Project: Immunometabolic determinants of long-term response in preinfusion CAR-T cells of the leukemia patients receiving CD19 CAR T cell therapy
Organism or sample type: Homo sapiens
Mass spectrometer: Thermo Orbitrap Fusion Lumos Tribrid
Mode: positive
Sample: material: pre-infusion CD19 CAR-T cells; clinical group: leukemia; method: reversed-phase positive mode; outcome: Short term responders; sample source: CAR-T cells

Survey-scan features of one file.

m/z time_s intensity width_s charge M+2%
699.500 267 2.6e5 2 - -
699.642 267 2.5e5 2 - -
1254.608 267 2.4e5 3 2 -
825.086 267 2.3e5 2 2 -
818.421 267 1.8e5 3 - -
615.941 267 1.8e5 4 - -
1256.861 267 1.6e5 2 2 -
123.055 267 1.5e6 4 - -
834.759 267 1.5e6 4 3 -
716.225 267 1.4e6 3 - -
835.260 267 1.3e6 3 - -
626.447 267 1.3e6 3 - -
715.508 267 1.3e6 4 1 -
626.322 267 1.0e6 3 2 -
626.698 267 9.9e5 3 - -
631.701 267 8.9e5 4 - -
1001.709 267 8.9e5 4 1 -
716.367 267 8.2e5 5 - -
721.800 267 8.1e5 3 - -
1002.110 267 7.9e5 3 - -
721.943 267 7.1e5 3 - -
695.073 267 6.2e5 3 - -
722.086 267 6.0e5 5 - -
841.763 267 5.7e5 3 3 -
631.576 267 5.7e5 5 - -
703.790 267 5.3e5 3 - -
631.450 267 4.4e5 3 - -
701.928 267 4.4e5 3 - -
1009.914 267 4.3e5 2 - -
631.826 267 4.2e5 5 - -
707.932 267 4.0e5 3 - -
718.223 267 3.7e5 2 - -
718.077 267 3.1e5 3 - -
834.420 267 2.8e5 3 - -
1251.120 267 2.6e5 4 2 -
701.785 267 2.5e5 3 - -
1009.715 267 2.1e5 5 - -
720.366 267 2.1e5 5 - -
270.155 267 2.0e5 3 - -
1258.120 267 2.0e5 5 - -
1261.884 267 1.9e5 3 - -
679.067 267 1.5e5 4 - -
721.656 268 8.4e5 3 - -
721.512 268 7.5e5 3 - -
834.590 268 5.6e5 5 - -
721.367 268 4.0e5 2 - -
253.128 268 3.6e5 3 - -
626.948 268 3.3e5 4 - -
275.110 268 2.8e5 3 - -
627.073 268 2.4e5 3 - -
722.227 268 2.2e5 3 - -
715.363 268 2.2e5 8 - -
1010.116 268 4.2e5 4 - -
719.366 268 1.9e5 7 - -
841.423 268 1.9e5 3 - -
631.951 269 2.9e5 3 - -
727.803 269 1.7e5 4 - -
359.083 270 9.8e5 3 - -
232.059 270 6.2e5 7 - -
549.288 270 6.0e5 2 3 -
178.284 270 5.7e5 2 - -
618.575 270 5.2e5 3 - -
1234.386 270 4.6e5 4 - -
252.002 270 2.8e5 5 - -
172.059 270 2.6e5 3 - -
510.153 270 2.6e5 2 - -
699.650 270 2.4e5 3 - -
787.516 270 2.2e5 3 - -
328.118 270 2.0e5 3 - -
354.080 270 1.8e5 3 - -
1240.132 270 1.8e5 3 2 -
380.057 270 1.7e5 5 - -
293.029 270 1.7e5 4 - -
719.080 270 1.6e5 6 - -
215.060 270 1.6e5 5 - -
495.189 271 1.6e6 3 - -
327.133 271 1.5e6 3 1 -
1234.638 271 1.5e6 3 2 -
988.714 271 1.3e6 3 - -
1235.390 271 1.0e6 4 - -
987.712 271 1.0e6 3 - -
711.943 271 7.0e5 4 - -
549.177 271 4.6e5 2 3 -
342.107 271 4.5e5 4 - -
140.068 271 4.0e5 3 - -
367.091 271 4.0e5 3 - -
250.032 271 3.1e5 4 - -
357.071 271 3.0e5 3 - -
711.655 271 3.0e5 4 - -
216.081 271 2.9e5 5 - -
349.080 271 2.7e5 3 - -
787.373 271 2.6e5 3 - -
351.103 271 2.6e5 5 - -
238.076 271 2.4e5 5 - -
1240.383 271 2.3e5 3 2 -
699.937 271 2.3e5 2 - -
786.164 271 2.2e5 9 1 -
494.185 271 2.1e5 3 - -
289.034 271 2.1e5 4 - -
213.064 271 2.0e5 3 - -
